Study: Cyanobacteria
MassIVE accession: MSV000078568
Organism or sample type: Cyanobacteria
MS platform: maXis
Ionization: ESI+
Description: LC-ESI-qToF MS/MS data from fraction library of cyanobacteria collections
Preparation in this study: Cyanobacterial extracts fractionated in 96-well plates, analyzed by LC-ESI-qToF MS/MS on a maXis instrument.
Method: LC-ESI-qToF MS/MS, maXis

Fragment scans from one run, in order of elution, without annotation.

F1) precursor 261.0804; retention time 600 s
259.287=100%,
259.108=69%,
259.217=54%,
137.929=50%,
120.087=46%,
187.062=44%,
149.140=42%,
199.001=40%,
258.267=36%,
169.828=35%,
202.084=34%

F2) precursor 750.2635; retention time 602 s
709.378=100%,
710.381=48%,
711.376=34%,
712.379=17%,
693.348=8%,
713.390=5%,
747.437=4%,
109.099=4%,
583.394=4%,
588.283=4%,
361.209=3%,
556.847=3%,
523.258=3%,
701.518=3%,
277.959=3%,
238.099=3%,
666.986=3%,
714.378=3%,
747.394=3%,
683.932=3%,
729.502=3%,
172.107=3%,
294.933=3%,
343.130=3%,
419.216=3%,
443.953=3%,
696.342=3%

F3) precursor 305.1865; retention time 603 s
219.987=100%,
213.167=57%,
287.166=55%,
218.196=53%,
185.902=52%,
255.070=51%,
303.110=48%,
231.211=46%,
221.216=43%,
303.143=43%,
231.075=40%

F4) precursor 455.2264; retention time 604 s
413.262=100%,
414.268=18%,
453.181=5%,
431.256=4%,
415.272=4%,
288.020=3%,
293.002=3%,
189.019=3%

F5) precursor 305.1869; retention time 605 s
303.144=100%,
303.103=66%,
258.152=46%,
135.116=42%,
250.178=39%,
267.113=39%,
211.205=36%,
149.155=34%,
263.199=32%,
303.189=32%

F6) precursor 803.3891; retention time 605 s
413.265=100%,
414.268=25%,
415.267=11%,
801.478=6%,
301.139=5%,
226.948=5%,
497.244=3%,
799.485=3%,
302.139=3%

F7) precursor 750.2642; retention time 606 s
709.380=100%,
711.383=46%,
710.385=38%,
712.381=24%,
693.344=11%,
226.952=10%,
694.352=5%,
158.964=5%,
713.383=5%,
360.285=4%,
271.103=4%,
265.961=4%,
695.347=4%,
280.064=4%,
551.412=4%,
343.243=3%,
133.088=3%,
403.194=3%,
279.132=3%,
482.254=3%,
610.804=3%,
653.312=3%,
253.095=3%,
195.150=3%,
708.252=3%

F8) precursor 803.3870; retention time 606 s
413.267=100%,
415.269=22%,
301.142=19%,
801.492=19%,
414.267=17%,
430.912=14%,
226.955=11%,
383.341=9%,
410.465=9%,
690.911=9%,
666.419=8%,
184.076=8%,
315.303=8%,
716.750=8%,
231.176=8%,
412.236=8%,
225.105=8%,
355.141=7%,
564.273=7%,
441.293=7%,
249.144=7%,
265.173=7%,
301.207=7%,
365.067=7%,
416.314=7%,
494.226=7%,
590.300=7%,
345.140=7%,
460.863=7%,
603.802=7%,
159.987=7%,
359.221=7%,
466.261=7%,
546.252=7%,
197.979=7%,
259.911=7%

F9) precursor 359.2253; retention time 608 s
203.178=100%,
119.082=65%,
217.195=63%,
161.134=62%,
313.251=62%,
357.152=59%,
235.167=52%,
226.948=43%,
357.192=43%,
109.100=43%,
249.180=43%,
175.145=39%,
171.114=37%,
263.200=37%,
285.220=36%,
163.154=36%,
295.244=35%,
203.141=34%,
187.172=33%,
185.129=33%,
205.191=33%,
314.257=32%,
158.960=32%,
123.116=30%,
108.092=29%,
105.070=28%,
150.095=28%,
189.160=28%,
201.160=28%,
237.186=28%,
211.964=28%,
277.212=28%,
136.122=27%,
173.137=27%,
147.115=26%,
237.125=26%

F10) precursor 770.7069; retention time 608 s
413.265=100%,
414.270=35%,
415.268=16%,
226.952=15%,
498.904=13%,
381.278=11%,
566.889=9%,
377.225=8%,
243.941=8%,
158.966=8%,
406.976=7%,
463.242=7%,
418.207=6%,
430.915=6%,
326.253=6%,
414.225=6%,
570.312=6%,
107.972=6%,
411.213=5%,
294.951=5%,
239.124=5%,
177.084=5%,
684.507=5%,
343.190=5%,
365.078=5%,
133.081=5%,
149.150=5%,
437.155=5%,
189.126=5%,
240.899=5%,
436.307=5%,
347.124=5%,
634.921=5%,
678.357=5%,
299.111=5%,
385.228=5%

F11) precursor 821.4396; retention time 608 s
429.239=100%,
430.245=42%,
158.964=16%,
431.244=15%,
413.264=12%,
226.948=10%,
430.920=9%,
429.306=9%,
818.503=9%,
265.954=8%,
414.261=8%,
432.227=8%,
269.160=7%,
184.887=6%,
515.252=6%,
753.501=6%,
185.152=6%,
226.890=6%,
817.486=6%,
432.292=6%,
513.226=6%,
427.210=6%,
293.126=5%,
374.275=5%,
433.254=5%,
117.093=5%,
314.275=5%,
271.092=5%,
388.852=5%,
414.152=5%,
600.865=5%,
213.162=5%,
301.158=5%,
391.211=5%,
433.328=5%,
434.277=5%

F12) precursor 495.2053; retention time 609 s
226.950=100%,
108.085=63%,
414.276=50%,
273.952=48%,
255.136=47%,
219.214=43%,
487.250=43%,
238.947=42%,
281.152=41%,
447.221=40%,
492.297=39%,
362.924=38%,
455.201=38%,
141.085=37%,
429.248=37%,
441.299=37%,
493.223=35%,
222.983=34%,
381.312=34%,
492.557=34%,
493.555=34%,
107.082=33%,
385.237=33%,
415.249=33%,
450.919=33%,
454.203=33%,
475.320=33%,
286.957=32%,
396.319=32%,
411.426=32%,
413.265=29%

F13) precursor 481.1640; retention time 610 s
413.264=100%,
414.267=37%,
415.268=9%,
301.136=7%,
189.016=6%,
416.271=5%,
239.150=4%,
332.260=3%,
248.807=3%

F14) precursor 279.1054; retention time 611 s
149.022=100%,
167.034=20%,
150.025=11%,
121.031=8%,
105.066=7%,
277.077=7%,
277.114=7%,
148.022=6%,
131.822=6%,
148.925=6%,
165.945=6%,
277.137=6%,
151.029=6%,
240.998=5%

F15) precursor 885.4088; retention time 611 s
495.298=100%,
494.564=52%,
413.265=42%,
496.301=34%,
495.564=19%,
414.269=14%,
226.949=10%,
497.304=7%,
362.921=6%,
430.908=3%,
498.892=3%,
158.963=3%,
416.264=3%,
511.219=3%

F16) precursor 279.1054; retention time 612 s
149.021=100%,
150.027=16%,
185.087=9%,
167.031=8%,
175.979=7%,
180.958=7%,
121.023=6%,
256.050=6%,
181.957=6%,
94.864=6%,
238.051=6%,
240.998=6%,
149.051=5%

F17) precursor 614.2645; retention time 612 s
226.950=100%,
300.993=66%,
344.990=60%,
559.318=51%,
158.961=48%,
206.992=46%,
372.183=44%,
428.244=43%,
260.059=38%,
457.114=38%,
167.031=37%,
326.978=37%,
321.008=35%,
316.124=35%,
413.265=32%,
346.982=29%,
571.246=27%,
252.066=25%,
291.094=25%,
422.736=24%,
223.112=23%,
414.281=23%,
574.234=23%,
149.023=23%,
283.067=23%,
364.344=23%,
147.061=22%,
253.037=22%,
569.233=22%,
214.987=22%,
341.997=22%,
363.175=22%,
391.282=22%,
428.744=21%,
502.763=21%,
237.020=20%

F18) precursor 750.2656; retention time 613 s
709.377=100%,
710.382=79%,
711.379=61%,
712.376=30%,
226.950=11%,
693.344=9%,
414.266=7%,
341.197=6%,
158.961=6%,
413.261=5%,
647.060=5%,
713.366=5%,
656.346=5%,
199.130=5%,
360.335=5%,
695.342=5%,
242.092=4%,
270.967=4%,
694.340=4%,
137.128=4%,
264.268=4%,
209.033=4%,
247.249=4%,
361.270=4%,
653.327=4%,
447.908=4%,
449.265=4%,
133.095=4%,
226.998=4%,
294.117=4%,
306.893=4%,
203.058=4%,
218.202=4%,
709.531=4%,
655.314=4%,
137.096=4%

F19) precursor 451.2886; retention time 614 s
413.264=100%,
414.269=15%,
301.139=4%

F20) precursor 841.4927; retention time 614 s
413.264=100%,
451.373=62%,
226.951=24%,
301.139=19%,
452.383=17%,
414.265=17%,
566.884=10%,
456.318=7%,
702.874=7%,
293.203=6%,
131.050=5%,
771.485=5%,
362.922=5%,
703.866=5%,
305.243=5%,
451.308=5%,
379.159=4%,
300.240=4%,
413.338=4%,
456.834=4%,
774.963=4%,
98.108=4%,
158.961=4%,
386.776=4%,
611.318=4%,
413.219=4%,
455.272=4%,
547.720=4%,
232.979=4%,
415.273=4%,
498.900=4%,
413.063=4%,
431.345=4%,
453.380=4%,
455.347=4%,
469.793=4%

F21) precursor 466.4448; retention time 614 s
463.281=100%,
242.287=95%,
331.162=69%,
111.045=67%,
226.947=58%,
464.786=56%,
173.061=54%,
313.210=52%,
129.991=51%,
268.298=51%,
263.115=49%,
265.959=49%,
300.992=48%,
180.067=47%,
241.124=47%,
381.157=44%,
431.775=44%,
464.289=43%,
329.235=42%,
423.259=42%,
293.203=41%

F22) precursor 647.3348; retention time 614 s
347.173=100%,
291.110=63%,
603.405=62%,
432.257=60%,
257.096=47%,
349.175=45%,
403.231=44%,
441.286=39%,
281.108=37%,
226.949=33%,
645.413=33%,
348.180=33%,
645.315=32%,
385.218=31%,
442.292=31%,
359.876=29%,
533.354=28%,
265.966=28%,
279.161=27%,
416.893=26%,
423.202=26%,
580.995=26%,
213.004=26%,
107.089=25%,
429.277=25%,
429.216=24%,
433.265=24%,
643.522=24%,
189.087=23%,
106.951=23%,
268.249=23%,
306.893=23%,
259.288=22%,
120.981=22%,
329.159=22%,
258.284=21%

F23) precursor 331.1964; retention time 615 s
329.163=100%,
329.076=62%,
129.069=58%,
179.139=58%,
155.104=57%,
307.918=57%,
329.237=57%,
128.952=55%,
263.131=55%,
219.990=54%,
151.086=53%,
191.175=51%,
265.963=47%,
329.292=46%,
129.989=45%,
259.198=45%,
251.150=43%,
175.148=42%,
325.293=42%,
329.122=42%,
121.921=41%,
244.918=41%,
215.077=40%,
196.971=39%,
121.099=38%,
231.169=38%,
249.177=38%,
158.958=36%,
218.864=36%,
220.060=36%

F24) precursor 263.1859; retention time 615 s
261.129=100%,
245.221=20%,
129.985=9%,
151.147=8%,
154.952=8%,
161.123=8%,
224.114=8%,
149.129=7%,
133.097=7%,
178.168=7%,
217.189=7%,
222.197=7%,
252.864=7%,
152.039=7%,
145.100=6%,
206.967=6%,
151.862=6%,
196.971=6%,
211.844=6%,
229.836=6%,
132.989=6%,
137.131=6%,
189.892=5%,
219.855=5%,
221.109=5%

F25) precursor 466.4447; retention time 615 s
463.300=100%,
401.314=75%,
464.340=73%,
428.272=72%,
226.246=67%,
243.935=67%,
463.789=67%,
447.246=66%,
427.277=64%,
464.387=64%,
242.275=63%,
242.929=63%,
454.984=63%,
463.337=63%,
273.067=61%,
299.120=61%,
386.259=61%,
425.259=61%,
451.367=61%,
128.144=60%,
266.966=57%,
389.351=57%,
303.160=55%,
107.085=54%,
201.044=54%,
214.258=54%,
265.966=54%,
464.305=54%,
254.098=52%,
341.113=52%

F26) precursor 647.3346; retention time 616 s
431.253=100%,
147.112=83%,
281.113=73%,
347.173=73%,
291.116=71%,
362.924=70%,
355.203=67%,
433.259=67%,
437.150=60%,
161.131=54%,
385.222=54%,
194.125=53%,
256.148=52%,
591.402=52%,
592.414=51%,
627.443=51%,
241.142=50%,
515.897=50%,
254.050=49%,
292.138=49%,
442.288=49%,
280.286=48%,
119.078=47%,
189.164=47%,
158.963=46%,
375.938=46%,
441.285=46%,
123.111=45%,
379.116=45%,
243.941=44%,
507.807=44%,
262.253=43%,
432.261=43%,
631.639=43%,
161.055=42%,
193.120=42%

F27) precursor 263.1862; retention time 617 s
261.131=100%,
261.178=9%,
165.129=8%,
171.083=8%,
129.989=7%,
197.981=6%,
105.066=6%,
165.162=5%,
236.243=5%,
261.247=5%

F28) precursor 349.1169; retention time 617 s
347.168=100%,
209.134=84%,
179.179=78%,
347.264=64%,
279.161=61%,
346.316=61%,
347.094=59%,
216.920=57%,
236.932=57%,
227.169=55%,
207.130=52%,
333.143=52%

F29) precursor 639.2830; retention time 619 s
569.308=100%,
265.963=78%,
161.126=72%,
637.515=66%,
226.959=63%,
284.294=63%,
637.388=58%,
151.159=57%,
363.935=52%,
136.068=48%,
269.117=48%,
336.945=46%,
562.205=43%,
181.118=43%,
163.145=42%,
165.008=42%,
362.921=42%,
90.980=41%,
331.271=41%,
355.248=41%,
454.285=41%,
332.870=40%,
636.431=40%,
101.059=39%,
432.918=39%,
465.147=39%,
637.568=39%,
187.066=39%,
636.938=39%,
385.353=38%,
430.915=38%,
606.384=38%,
637.320=38%,
122.091=37%,
222.147=37%,
244.025=37%

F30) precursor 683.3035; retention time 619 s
681.423=100%,
680.359=83%,
226.949=76%,
681.367=70%,
413.290=61%,
228.070=57%,
245.083=53%,
440.210=51%,
358.206=50%,
147.121=48%,
209.036=48%,
551.958=48%,
495.291=46%,
174.034=45%,
681.023=44%,
250.886=42%,
326.318=42%,
419.213=42%,
548.975=41%,
680.475=41%,
201.957=40%,
481.881=40%,
662.448=40%,
669.683=40%,
679.404=40%,
90.972=39%,
165.014=39%,
259.173=39%,
315.224=39%,
484.953=39%,
278.278=38%,
359.137=38%,
362.084=38%,
420.228=38%,
507.360=38%,
598.312=38%

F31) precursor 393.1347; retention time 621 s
149.023=100%,
175.075=12%,
390.260=11%,
197.094=10%,
391.271=9%,
167.032=8%,
279.155=8%,
187.150=8%,
201.091=7%,
351.243=7%,
179.051=7%,
241.124=7%,
255.191=7%,
298.907=7%,
321.173=7%,
173.095=7%,
243.140=7%,
391.224=7%,
149.045=7%,
166.073=6%,
150.027=6%,
265.859=6%,
327.220=6%,
350.058=6%,
113.129=6%,
168.033=6%,
391.349=6%,
137.131=6%,
123.133=6%,
137.059=6%,
159.119=6%,
310.189=6%,
332.105=5%

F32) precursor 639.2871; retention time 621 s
158.960=100%,
226.949=96%,
580.866=76%,
249.112=70%,
171.067=68%,
134.100=67%,
257.076=67%,
279.211=67%,
636.463=67%,
122.100=64%,
107.081=63%,
462.875=63%,
521.585=63%,
285.087=62%,
624.512=60%,
635.608=60%,
637.229=60%,
637.470=60%,
307.137=59%,
570.316=58%,
281.073=56%,
311.287=56%,
335.110=56%,
308.261=55%,
420.884=55%,
232.976=54%,
371.190=54%,
599.349=54%,
160.117=53%,
279.188=53%,
430.918=53%,
635.407=53%,
394.433=51%,
531.378=51%,
332.270=50%,
569.319=50%

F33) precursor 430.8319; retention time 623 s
226.951=100%,
158.963=24%,
429.314=20%,
429.176=10%,
415.251=9%,
428.288=9%,
294.939=8%,
228.957=8%,
362.934=7%,
401.228=6%,
429.236=5%,
261.134=5%,
427.285=5%,
309.198=4%,
371.251=4%,
177.113=4%,
303.053=4%,
306.841=4%,
327.166=4%,
389.280=4%,
410.366=4%,
149.022=4%,
284.278=4%,
397.236=4%,
252.876=4%,
429.122=4%,
162.970=4%,
227.958=4%,
197.975=4%,
368.221=4%,
99.019=3%,
292.172=3%,
146.066=3%,
318.877=3%,
411.153=3%,
364.155=3%

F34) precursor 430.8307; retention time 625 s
226.950=100%,
158.961=17%,
429.316=16%,
428.277=16%,
227.952=12%,
415.254=6%,
294.935=6%,
429.240=6%,
149.024=5%,
116.111=5%,
371.270=4%,
348.139=4%,
131.158=4%,
177.102=4%,
428.383=4%,
265.959=4%,
187.103=4%,
221.151=4%,
393.015=4%,
95.083=4%,
346.128=4%,
90.975=3%,
362.924=3%,
151.078=3%,
306.889=3%,
227.070=3%,
283.178=3%,
429.182=3%,
254.063=3%,
320.862=3%,
412.320=3%

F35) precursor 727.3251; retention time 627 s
724.518=100%,
723.502=92%,
685.434=84%,
725.442=83%,
320.863=71%,
226.949=67%,
166.099=65%,
725.508=64%,
430.907=59%,
342.240=58%,
348.192=50%,
251.025=49%,
285.164=47%,
433.332=47%,
469.290=47%,
201.112=45%,
229.141=45%,
503.240=44%,
656.290=43%,
319.157=41%,
333.200=41%,
456.829=41%,
645.549=41%,
687.440=41%,
287.180=40%,
420.897=40%,
592.800=40%,
129.984=39%,
294.930=39%,
323.259=38%,
391.904=38%,
396.887=38%,
418.276=38%,
680.343=38%,
710.518=38%,
315.885=37%

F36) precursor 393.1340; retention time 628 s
149.022=100%,
167.038=62%,
81.070=29%,
120.105=29%,
135.121=29%,
137.133=27%,
391.137=26%,
210.128=23%,
150.048=23%,
175.073=23%,
390.264=23%,
211.116=22%,
235.229=22%,
147.114=22%,
227.100=22%,
308.216=21%,
231.124=20%,
203.104=19%,
249.178=19%,
353.077=19%,
280.180=19%,
171.119=18%,
239.071=18%,
175.109=17%,
293.163=17%,
354.971=17%,
246.237=17%,
391.201=15%

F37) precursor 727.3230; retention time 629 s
724.505=100%,
685.436=49%,
723.526=40%,
226.955=39%,
686.445=37%,
533.395=36%,
725.451=33%,
725.486=32%,
724.783=29%,
189.096=27%,
430.922=27%,
724.448=27%,
135.134=26%,
163.039=25%,
163.118=25%,
491.297=24%,
252.873=24%,
299.173=23%,
521.768=23%,
619.295=23%,
347.191=22%,
282.169=22%,
645.418=22%,
685.512=22%,
216.109=21%,
363.946=21%,
316.218=21%,
592.814=21%,
549.269=20%,
708.510=20%,
258.956=20%,
292.972=20%,
310.922=20%,
444.936=20%,
704.442=20%,
362.884=20%

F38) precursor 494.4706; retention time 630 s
492.546=100%,
242.285=56%,
226.947=55%,
288.920=45%,
455.121=38%,
491.349=35%,
270.314=30%,
425.149=30%,
331.068=28%,
255.922=27%,
414.269=26%,
492.249=26%,
293.054=25%,
463.291=25%,
117.067=25%,
395.164=25%,
427.280=25%,
356.915=23%,
162.995=22%,
428.282=21%,
155.030=21%,
357.149=20%,
430.900=20%,
471.784=20%,
357.047=20%,
449.231=20%,
470.018=20%,
491.297=20%,
492.371=19%,
492.305=18%

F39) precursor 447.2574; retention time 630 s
226.954=100%,
165.052=68%,
243.939=52%,
376.236=49%,
380.028=49%,
320.157=47%,
408.341=47%,
341.195=45%,
445.308=45%,
244.971=44%,
422.957=43%,
429.332=43%,
445.255=43%,
242.922=38%,
396.288=38%,
245.108=36%

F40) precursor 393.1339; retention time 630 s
149.023=100%,
167.027=27%,
226.947=27%,
390.241=23%,
168.973=18%,
189.161=18%,
262.158=17%,
391.190=17%,
187.150=16%,
254.064=15%,
256.952=15%,
279.148=14%,
215.136=14%,
297.234=13%,
347.954=13%,
191.181=13%,
315.146=13%,
138.114=12%,
390.169=12%,
137.060=12%,
137.135=12%,
161.131=12%,
237.161=12%,
352.057=12%
